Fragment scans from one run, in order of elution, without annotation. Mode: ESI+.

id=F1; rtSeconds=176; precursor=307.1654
|| Peak m/z || relative abundance ||
|| 88.021 || 23 ||
|| 111.121 || 20 ||
|| 123.059 || 21 ||
|| 123.115 || 23 ||
|| 137.053 || 22 ||
|| 157.070 || 20 ||
|| 161.982 || 24 ||
|| 162.021 || 100 ||
|| 163.025 || 21 ||
|| 169.099 || 29 ||
|| 179.067 || 32 ||
|| 181.050 || 60 ||
|| 187.101 || 21 ||
|| 187.120 || 25 ||
|| 193.088 || 24 ||
|| 222.069 || 21 ||
|| 230.998 || 23 ||
|| 235.129 || 22 ||
|| 289.033 || 23 ||
|| 290.143 || 63 ||
|| 291.112 || 22 ||
|| 307.163 || 92 ||

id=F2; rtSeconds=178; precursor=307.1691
|| Peak m/z || relative abundance ||
|| 111.119 || 36 ||
|| 119.087 || 27 ||
|| 132.107 || 40 ||
|| 134.111 || 34 ||
|| 139.052 || 28 ||
|| 162.022 || 68 ||
|| 173.116 || 35 ||
|| 180.111 || 28 ||
|| 206.016 || 31 ||
|| 209.155 || 29 ||
|| 236.041 || 27 ||
|| 243.108 || 28 ||
|| 250.063 || 27 ||
|| 252.013 || 34 ||
|| 262.160 || 27 ||
|| 265.099 || 28 ||
|| 271.024 || 34 ||
|| 287.144 || 29 ||
|| 289.172 || 34 ||
|| 290.099 || 39 ||
|| 290.140 || 100 ||
|| 301.157 || 37 ||

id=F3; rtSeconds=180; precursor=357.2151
|| Peak m/z || relative abundance ||
|| 115.037 || 26 ||
|| 123.116 || 50 ||
|| 143.094 || 50 ||
|| 145.048 || 18 ||
|| 146.030 || 28 ||
|| 159.066 || 30 ||
|| 202.110 || 79 ||
|| 207.095 || 18 ||
|| 209.103 || 18 ||
|| 216.125 || 100 ||
|| 235.065 || 18 ||
|| 243.021 || 19 ||
|| 245.153 || 27 ||
|| 250.157 || 89 ||
|| 262.057 || 33 ||
|| 263.164 || 27 ||
|| 282.125 || 25 ||
|| 307.979 || 19 ||
|| 324.207 || 19 ||
|| 336.109 || 29 ||
|| 349.176 || 17 ||
|| 357.213 || 71 ||

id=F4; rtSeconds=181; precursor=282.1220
|| Peak m/z || relative abundance ||
|| 97.100 || 31 ||
|| 98.103 || 44 ||
|| 105.075 || 29 ||
|| 139.047 || 30 ||
|| 165.024 || 36 ||
|| 171.104 || 40 ||
|| 190.119 || 43 ||
|| 205.127 || 43 ||
|| 211.960 || 40 ||
|| 221.209 || 30 ||
|| 227.059 || 67 ||
|| 227.128 || 100 ||
|| 228.065 || 46 ||
|| 228.130 || 36 ||
|| 237.097 || 36 ||
|| 245.043 || 37 ||
|| 245.072 || 66 ||
|| 245.143 || 37 ||
|| 246.137 || 56 ||
|| 263.084 || 60 ||
|| 263.151 || 33 ||
|| 272.113 || 37 ||

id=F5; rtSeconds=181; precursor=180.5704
|| Peak m/z || relative abundance ||
|| 93.021 || 70 ||
|| 108.122 || 10 ||
|| 120.045 || 62 ||
|| 120.128 || 10 ||
|| 131.003 || 13 ||
|| 154.151 || 52 ||
|| 155.064 || 100 ||
|| 157.974 || 30 ||
|| 158.982 || 40 ||
|| 159.963 || 33 ||
|| 160.024 || 51 ||
|| 160.055 || 90 ||
|| 161.058 || 51 ||
|| 167.016 || 43 ||
|| 169.066 || 46 ||
|| 172.077 || 44 ||
|| 177.976 || 36 ||

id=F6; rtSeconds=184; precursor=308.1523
|| Peak m/z || relative abundance ||
|| 81.075 || 27 ||
|| 95.050 || 21 ||
|| 101.997 || 20 ||
|| 107.083 || 24 ||
|| 127.039 || 22 ||
|| 151.117 || 23 ||
|| 163.025 || 21 ||
|| 167.073 || 30 ||
|| 212.065 || 19 ||
|| 212.172 || 19 ||
|| 229.063 || 21 ||
|| 231.080 || 23 ||
|| 235.065 || 19 ||
|| 236.120 || 19 ||
|| 271.722 || 25 ||
|| 273.169 || 23 ||
|| 274.121 || 19 ||
|| 289.091 || 19 ||
|| 290.139 || 34 ||
|| 290.175 || 21 ||
|| 291.107 || 19 ||
|| 308.155 || 100 ||

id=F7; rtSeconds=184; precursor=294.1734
|| Peak m/z || relative abundance ||
|| 76.038 || 33 ||
|| 95.085 || 39 ||
|| 101.066 || 40 ||
|| 113.058 || 37 ||
|| 139.033 || 36 ||
|| 139.052 || 39 ||
|| 151.063 || 47 ||
|| 169.062 || 45 ||
|| 189.093 || 35 ||
|| 205.120 || 44 ||
|| 211.135 || 37 ||
|| 217.150 || 33 ||
|| 230.094 || 36 ||
|| 244.156 || 40 ||
|| 249.069 || 33 ||
|| 249.157 || 40 ||
|| 251.125 || 36 ||
|| 266.086 || 43 ||
|| 272.159 || 40 ||
|| 276.122 || 43 ||
|| 276.160 || 100 ||
|| 277.086 || 35 ||

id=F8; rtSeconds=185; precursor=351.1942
|| Peak m/z || relative abundance ||
|| 89.046 || 32 ||
|| 95.084 || 37 ||
|| 153.124 || 30 ||
|| 155.143 || 64 ||
|| 160.092 || 32 ||
|| 162.024 || 68 ||
|| 167.070 || 32 ||
|| 176.093 || 32 ||
|| 177.035 || 60 ||
|| 179.050 || 39 ||
|| 187.115 || 37 ||
|| 194.047 || 32 ||
|| 229.065 || 34 ||
|| 236.099 || 30 ||
|| 237.030 || 39 ||
|| 238.068 || 43 ||
|| 310.088 || 63 ||
|| 316.157 || 40 ||
|| 319.094 || 43 ||
|| 333.189 || 43 ||
|| 334.176 || 55 ||
|| 351.195 || 100 ||

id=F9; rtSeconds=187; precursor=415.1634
|| Peak m/z || relative abundance ||
|| 153.092 || 12 ||
|| 171.029 || 12 ||
|| 201.041 || 13 ||
|| 205.097 || 11 ||
|| 209.047 || 44 ||
|| 214.048 || 12 ||
|| 227.060 || 51 ||
|| 228.060 || 12 ||
|| 233.080 || 12 ||
|| 245.069 || 76 ||
|| 263.081 || 70 ||
|| 264.086 || 31 ||
|| 278.016 || 11 ||
|| 284.159 || 11 ||
|| 324.227 || 12 ||
|| 349.233 || 12 ||
|| 355.183 || 12 ||
|| 395.205 || 11 ||
|| 400.269 || 17 ||
|| 407.657 || 12 ||
|| 413.265 || 16 ||
|| 415.167 || 100 ||

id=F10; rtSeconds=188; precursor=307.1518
|| Peak m/z || relative abundance ||
|| 111.077 || 15 ||
|| 119.089 || 19 ||
|| 131.054 || 12 ||
|| 162.025 || 15 ||
|| 166.093 || 13 ||
|| 187.124 || 11 ||
|| 209.097 || 13 ||
|| 226.948 || 12 ||
|| 227.143 || 11 ||
|| 257.061 || 12 ||
|| 263.083 || 12 ||
|| 270.100 || 21 ||
|| 283.092 || 17 ||
|| 283.169 || 17 ||
|| 288.191 || 12 ||
|| 289.182 || 12 ||
|| 290.148 || 14 ||
|| 291.119 || 12 ||
|| 302.198 || 15 ||
|| 303.234 || 12 ||
|| 305.143 || 16 ||
|| 307.149 || 100 ||

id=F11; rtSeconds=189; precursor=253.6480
|| Peak m/z || relative abundance ||
|| 76.025 || 6 ||
|| 76.039 || 34 ||
|| 77.033 || 6 ||
|| 77.045 || 7 ||
|| 85.028 || 14 ||
|| 102.086 || 6 ||
|| 116.016 || 25 ||
|| 144.013 || 31 ||
|| 144.100 || 6 ||
|| 162.022 || 100 ||
|| 162.068 || 7 ||
|| 162.113 || 9 ||
|| 167.139 || 9 ||
|| 168.140 || 6 ||
|| 188.962 || 7 ||
|| 202.134 || 21 ||
|| 203.136 || 8 ||
|| 216.150 || 7 ||
|| 234.952 || 8 ||
|| 235.114 || 7 ||
|| 237.084 || 7 ||
|| 245.140 || 10 ||

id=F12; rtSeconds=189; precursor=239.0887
|| Peak m/z || relative abundance ||
|| 121.064 || 19 ||
|| 123.077 || 7 ||
|| 125.013 || 19 ||
|| 137.095 || 21 ||
|| 157.094 || 15 ||
|| 189.082 || 23 ||
|| 221.159 || 16 ||
|| 229.094 || 6 ||
|| 230.922 || 31 ||
|| 239.089 || 100 ||

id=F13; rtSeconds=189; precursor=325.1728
|| Peak m/z || relative abundance ||
|| 109.098 || 13 ||
|| 133.084 || 14 ||
|| 151.034 || 13 ||
|| 156.075 || 14 ||
|| 184.072 || 11 ||
|| 188.174 || 15 ||
|| 197.124 || 13 ||
|| 203.045 || 11 ||
|| 248.123 || 11 ||
|| 256.037 || 12 ||
|| 258.080 || 14 ||
|| 261.976 || 13 ||
|| 266.150 || 14 ||
|| 267.084 || 13 ||
|| 276.082 || 13 ||
|| 288.082 || 14 ||
|| 291.166 || 12 ||
|| 304.094 || 11 ||
|| 307.022 || 14 ||
|| 308.143 || 17 ||
|| 316.104 || 12 ||
|| 325.173 || 100 ||

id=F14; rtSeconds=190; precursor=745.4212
|| Peak m/z || relative abundance ||
|| 239.957 || 17 ||
|| 275.222 || 20 ||
|| 296.084 || 22 ||
|| 296.852 || 25 ||
|| 304.702 || 20 ||
|| 315.864 || 27 ||
|| 351.061 || 24 ||
|| 354.056 || 18 ||
|| 422.926 || 17 ||
|| 431.165 || 25 ||
|| 436.217 || 17 ||
|| 453.080 || 18 ||
|| 486.242 || 18 ||
|| 498.064 || 29 ||
|| 503.077 || 30 ||
|| 508.653 || 27 ||
|| 511.284 || 20 ||
|| 559.626 || 19 ||
|| 569.387 || 17 ||
|| 580.594 || 28 ||
|| 588.969 || 23 ||
|| 745.419 || 100 ||

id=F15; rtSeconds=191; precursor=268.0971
|| Peak m/z || relative abundance ||
|| 98.977 || 56 ||
|| 110.974 || 58 ||
|| 125.078 || 54 ||
|| 127.039 || 21 ||
|| 131.086 || 38 ||
|| 167.103 || 37 ||
|| 185.048 || 62 ||
|| 207.108 || 56 ||
|| 209.114 || 100 ||
|| 211.045 || 54 ||
|| 211.079 || 73 ||
|| 233.937 || 37 ||
|| 247.061 || 48 ||
|| 247.120 || 21 ||
|| 247.872 || 17 ||
|| 248.958 || 44 ||
|| 249.101 || 60 ||
|| 249.152 || 87 ||
|| 252.955 || 42 ||

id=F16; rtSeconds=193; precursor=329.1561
|| Peak m/z || relative abundance ||
|| 95.083 || 9 ||
|| 107.052 || 9 ||
|| 143.068 || 9 ||
|| 177.132 || 12 ||
|| 193.084 || 17 ||
|| 195.099 || 11 ||
|| 199.097 || 12 ||
|| 207.080 || 13 ||
|| 216.094 || 9 ||
|| 230.054 || 17 ||
|| 232.110 || 11 ||
|| 243.170 || 11 ||
|| 246.064 || 16 ||
|| 258.084 || 11 ||
|| 267.230 || 9 ||
|| 276.844 || 10 ||
|| 284.068 || 14 ||
|| 309.886 || 9 ||
|| 310.181 || 9 ||
|| 327.148 || 10 ||
|| 327.205 || 9 ||
|| 329.160 || 100 ||

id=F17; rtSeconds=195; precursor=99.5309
|| Peak m/z || relative abundance ||
|| 90.527 || 100 ||

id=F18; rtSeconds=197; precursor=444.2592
|| Peak m/z || relative abundance ||
|| 123.126 || 2 ||
|| 143.039 || 2 ||
|| 190.108 || 2 ||
|| 205.050 || 2 ||
|| 216.123 || 9 ||
|| 230.137 || 5 ||
|| 231.142 || 2 ||
|| 233.048 || 6 ||
|| 233.079 || 100 ||
|| 233.128 || 2 ||
|| 234.052 || 2 ||
|| 234.082 || 16 ||
|| 235.087 || 5 ||
|| 236.095 || 2 ||
|| 256.143 || 2 ||
|| 338.167 || 2 ||
|| 361.303 || 2 ||
|| 411.170 || 3 ||
|| 425.856 || 2 ||
|| 430.806 || 3 ||
|| 435.187 || 2 ||
|| 444.258 || 21 ||

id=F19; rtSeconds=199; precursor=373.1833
|| Peak m/z || relative abundance ||
|| 93.080 || 2 ||
|| 130.051 || 2 ||
|| 135.116 || 2 ||
|| 145.112 || 2 ||
|| 149.056 || 2 ||
|| 171.139 || 2 ||
|| 190.113 || 2 ||
|| 195.077 || 2 ||
|| 197.846 || 2 ||
|| 233.088 || 2 ||
|| 250.022 || 2 ||
|| 266.131 || 2 ||
|| 285.146 || 2 ||
|| 298.141 || 2 ||
|| 330.217 || 2 ||
|| 333.089 || 3 ||
|| 334.155 || 3 ||
|| 344.684 || 2 ||
|| 369.928 || 2 ||
|| 371.168 || 6 ||
|| 371.281 || 2 ||
|| 373.185 || 100 ||

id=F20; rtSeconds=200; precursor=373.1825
|| Peak m/z || relative abundance ||
|| 97.062 || 17 ||
|| 110.073 || 11 ||
|| 127.108 || 11 ||
|| 139.049 || 10 ||
|| 144.100 || 13 ||
|| 145.035 || 11 ||
|| 149.114 || 11 ||
|| 171.140 || 35 ||
|| 228.128 || 9 ||
|| 247.092 || 11 ||
|| 259.968 || 12 ||
|| 273.030 || 11 ||
|| 284.125 || 14 ||
|| 293.155 || 11 ||
|| 297.171 || 13 ||
|| 305.064 || 11 ||
|| 307.004 || 12 ||
|| 307.975 || 12 ||
|| 313.095 || 11 ||
|| 316.874 || 9 ||
|| 371.246 || 13 ||
|| 373.182 || 100 ||

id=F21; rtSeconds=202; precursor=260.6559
|| Peak m/z || relative abundance ||
|| 76.029 || 32 ||
|| 85.018 || 58 ||
|| 89.859 || 29 ||
|| 97.100 || 32 ||
|| 116.017 || 65 ||
|| 121.064 || 28 ||
|| 125.096 || 29 ||
|| 133.103 || 30 ||
|| 143.106 || 30 ||
|| 144.009 || 54 ||
|| 162.023 || 100 ||
|| 163.026 || 49 ||
|| 164.021 || 26 ||
|| 171.128 || 32 ||
|| 196.180 || 35 ||
|| 199.105 || 28 ||
|| 199.164 || 40 ||
|| 209.108 || 32 ||
|| 243.159 || 85 ||
|| 253.089 || 28 ||
|| 253.973 || 27 ||
|| 259.121 || 27 ||

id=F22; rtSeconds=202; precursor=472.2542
|| Peak m/z || relative abundance ||
|| 89.059 || 25 ||
|| 127.084 || 25 ||
|| 133.084 || 24 ||
|| 143.103 || 27 ||
|| 176.100 || 37 ||
|| 183.006 || 44 ||
|| 197.079 || 25 ||
|| 213.078 || 25 ||
|| 233.100 || 32 ||
|| 253.060 || 32 ||
|| 255.130 || 25 ||
|| 289.141 || 25 ||
|| 315.991 || 24 ||
|| 335.193 || 32 ||
|| 350.677 || 26 ||
|| 395.108 || 24 ||
|| 469.248 || 29 ||
|| 469.289 || 25 ||
|| 469.748 || 25 ||
|| 470.126 || 28 ||
|| 470.267 || 27 ||
|| 472.259 || 100 ||

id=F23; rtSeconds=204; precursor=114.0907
|| Peak m/z || relative abundance ||
|| 114.092 || 100 ||
|| 114.309 || 7 ||

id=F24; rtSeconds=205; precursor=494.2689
|| Peak m/z || relative abundance ||
|| 166.096 || 21 ||
|| 188.109 || 22 ||
|| 190.089 || 24 ||
|| 199.153 || 20 ||
|| 210.123 || 33 ||
|| 213.130 || 20 ||
|| 223.148 || 22 ||
|| 301.067 || 24 ||
|| 307.183 || 27 ||
|| 334.089 || 22 ||
|| 367.244 || 24 ||
|| 369.863 || 25 ||
|| 380.303 || 32 ||
|| 393.101 || 23 ||
|| 408.055 || 23 ||
|| 421.205 || 25 ||
|| 487.381 || 28 ||
|| 491.253 || 28 ||
|| 491.277 || 40 ||
|| 491.766 || 26 ||
|| 492.132 || 33 ||
|| 494.273 || 100 ||

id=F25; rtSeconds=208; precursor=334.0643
|| Peak m/z || relative abundance ||
|| 115.115 || 29 ||
|| 137.058 || 100 ||
|| 149.043 || 27 ||
|| 155.092 || 20 ||
|| 167.065 || 59 ||
|| 168.070 || 24 ||
|| 179.073 || 38 ||
|| 190.124 || 23 ||
|| 198.129 || 25 ||
|| 206.087 || 19 ||
|| 207.135 || 21 ||
|| 240.001 || 27 ||
|| 240.881 || 27 ||
|| 242.069 || 33 ||
|| 243.869 || 37 ||
|| 256.152 || 21 ||
|| 299.087 || 30 ||
|| 312.293 || 25 ||
|| 317.211 || 20 ||
|| 327.094 || 24 ||
|| 332.159 || 23 ||
|| 334.069 || 29 ||

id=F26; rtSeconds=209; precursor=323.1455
|| Peak m/z || relative abundance ||
|| 127.075 || 7 ||
|| 139.040 || 6 ||
|| 161.096 || 5 ||
|| 163.119 || 7 ||
|| 183.108 || 7 ||
|| 201.148 || 7 ||
|| 202.084 || 8 ||
|| 251.081 || 6 ||
|| 259.067 || 7 ||
|| 266.024 || 9 ||
|| 267.155 || 6 ||
|| 271.063 || 7 ||
|| 288.191 || 7 ||
|| 294.107 || 7 ||
|| 303.119 || 9 ||
|| 304.049 || 6 ||
|| 304.160 || 8 ||
|| 313.169 || 6 ||
|| 321.130 || 7 ||
|| 321.171 || 12 ||
|| 321.206 || 6 ||
|| 323.147 || 100 ||

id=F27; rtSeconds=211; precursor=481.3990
|| Peak m/z || relative abundance ||
|| 137.068 || 17 ||
|| 141.151 || 16 ||
|| 151.037 || 16 ||
|| 155.067 || 13 ||
|| 220.079 || 13 ||
|| 250.864 || 14 ||
|| 256.848 || 15 ||
|| 257.071 || 15 ||
|| 289.169 || 15 ||
|| 295.105 || 14 ||
|| 297.141 || 27 ||
|| 334.089 || 15 ||
|| 342.270 || 21 ||
|| 342.315 || 19 ||
|| 349.184 || 15 ||
|| 382.123 || 13 ||
|| 386.041 || 15 ||
|| 389.196 || 16 ||
|| 405.168 || 20 ||
|| 458.161 || 14 ||
|| 479.214 || 25 ||
|| 481.398 || 100 ||

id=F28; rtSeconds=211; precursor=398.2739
|| Peak m/z || relative abundance ||
|| 86.096 || 26 ||
|| 103.074 || 92 ||
|| 107.046 || 22 ||
|| 129.092 || 21 ||
|| 137.058 || 22 ||
|| 147.104 || 25 ||
|| 161.013 || 24 ||
|| 162.132 || 25 ||
|| 166.086 || 25 ||
|| 222.182 || 28 ||
|| 235.160 || 21 ||
|| 239.084 || 25 ||
|| 246.905 || 26 ||
|| 286.116 || 21 ||
|| 298.151 || 31 ||
|| 317.207 || 27 ||
|| 334.108 || 27 ||
|| 347.114 || 21 ||
|| 355.201 || 24 ||
|| 366.062 || 23 ||
|| 382.228 || 25 ||
|| 398.275 || 100 ||

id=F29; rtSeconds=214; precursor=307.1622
|| Peak m/z || relative abundance ||
|| 114.090 || 20 ||
|| 121.067 || 31 ||
|| 141.067 || 22 ||
|| 142.124 || 20 ||
|| 145.021 || 22 ||
|| 152.032 || 20 ||
|| 155.082 || 21 ||
|| 162.030 || 33 ||
|| 170.119 || 23 ||
|| 180.050 || 26 ||
|| 184.069 || 41 ||
|| 197.046 || 21 ||
|| 211.103 || 20 ||
|| 241.135 || 20 ||
|| 241.203 || 24 ||
|| 248.174 || 26 ||
|| 252.842 || 22 ||
|| 255.220 || 21 ||
|| 256.258 || 26 ||
|| 261.938 || 24 ||
|| 262.138 || 32 ||
|| 307.159 || 100 ||

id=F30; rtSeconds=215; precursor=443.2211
|| Peak m/z || relative abundance ||
|| 93.038 || 24 ||
|| 128.076 || 23 ||
|| 153.050 || 25 ||
|| 179.028 || 29 ||
|| 188.065 || 26 ||
|| 200.074 || 30 ||
|| 209.100 || 24 ||
|| 228.105 || 23 ||
|| 236.148 || 28 ||
|| 272.123 || 24 ||
|| 322.153 || 24 ||
|| 329.119 || 100 ||
|| 330.117 || 47 ||
|| 331.139 || 52 ||
|| 342.227 || 27 ||
|| 346.829 || 28 ||
|| 359.662 || 24 ||
|| 374.142 || 27 ||
|| 385.111 || 29 ||
|| 403.338 || 24 ||
|| 405.212 || 27 ||
|| 443.227 || 96 ||

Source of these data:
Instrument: maXis
Study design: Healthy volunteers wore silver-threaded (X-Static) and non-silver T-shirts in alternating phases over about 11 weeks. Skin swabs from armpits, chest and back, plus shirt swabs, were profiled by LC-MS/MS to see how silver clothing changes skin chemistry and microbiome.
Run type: pooled QC
Method: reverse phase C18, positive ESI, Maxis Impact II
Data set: Lululemon clothes study
Repository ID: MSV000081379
